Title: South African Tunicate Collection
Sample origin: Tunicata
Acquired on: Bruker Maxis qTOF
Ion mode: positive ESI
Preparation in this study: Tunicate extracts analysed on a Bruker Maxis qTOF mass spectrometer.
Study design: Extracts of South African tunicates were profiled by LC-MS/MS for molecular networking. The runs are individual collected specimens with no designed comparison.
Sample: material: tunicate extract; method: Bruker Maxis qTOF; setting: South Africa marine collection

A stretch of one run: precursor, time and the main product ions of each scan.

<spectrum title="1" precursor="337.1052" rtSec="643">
<x>88.017 121.100 223.211 268.265 282.283 303.303 321.314 322.321 335.298 337.106</x>
<intensity>4 4 6 5 7 8 5 4 6 100</intensity>
</spectrum>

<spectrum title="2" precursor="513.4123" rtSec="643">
<x>119.086 135.135 197.130 278.210 435.462 435.811 489.809 510.344 511.257 513.412</x>
<intensity>4 3 2 3 3 3 3 2 3 100</intensity>
</spectrum>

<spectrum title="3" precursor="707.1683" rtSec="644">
<x>108.082 184.073 225.048 281.056 286.007 297.081 355.068 447.116 690.516 707.167</x>
<intensity>15 97 11 14 13 11 13 12 13 100</intensity>
</spectrum>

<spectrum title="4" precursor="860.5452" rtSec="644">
<x>415.177 416.180 471.240 472.242 527.300 528.314 637.295 693.363 749.423 860.548</x>
<intensity>72 28 28 39 100 28 26 52 33 73</intensity>
</spectrum>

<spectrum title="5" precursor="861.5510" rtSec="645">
<x>415.176 416.178 471.238 527.301 528.302 637.299 693.364 694.363 749.422 750.428</x>
<intensity>100 35 96 91 28 32 76 37 73 36</intensity>
</spectrum>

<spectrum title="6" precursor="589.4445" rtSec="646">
<x>121.068 167.070 213.076 214.077 269.138 399.271 421.262 479.266 533.381 589.444</x>
<intensity>5 5 8 5 6 9 6 5 6 100</intensity>
</spectrum>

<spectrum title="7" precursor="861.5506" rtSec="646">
<x>415.177 471.239 527.301 528.302 637.298 693.365 694.368 731.415 749.430 750.421</x>
<intensity>84 100 98 42 35 57 28 33 57 31</intensity>
</spectrum>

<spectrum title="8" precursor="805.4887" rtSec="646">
<x>163.112 184.074 415.176 471.239 472.241 527.301 528.302 637.298 693.366 694.371</x>
<intensity>41 73 52 52 29 100 22 43 30 17</intensity>
</spectrum>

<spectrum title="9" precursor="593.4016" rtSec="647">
<x>177.058 211.059 213.079 367.136 534.384 589.449 590.445 591.386 591.450 593.403</x>
<intensity>7 10 13 9 10 10 38 56 20 100</intensity>
</spectrum>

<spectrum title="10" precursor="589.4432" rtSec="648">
<x>142.062 156.072 193.051 195.067 211.061 213.078 463.302 479.265 587.450 589.444</x>
<intensity>3 6 6 3 4 7 5 5 3 100</intensity>
</spectrum>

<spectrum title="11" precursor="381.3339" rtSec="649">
<x>132.094 145.099 183.118 185.138 213.162 360.276 365.313 379.183 379.300 381.334</x>
<intensity>3 3 3 3 3 2 3 2 2 100</intensity>
</spectrum>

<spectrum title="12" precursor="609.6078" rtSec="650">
<x>135.080 187.079 269.106 283.264 325.171 485.346 486.350 606.431 607.427 609.611</x>
<intensity>4 5 6 5 5 8 4 10 5 100</intensity>
</spectrum>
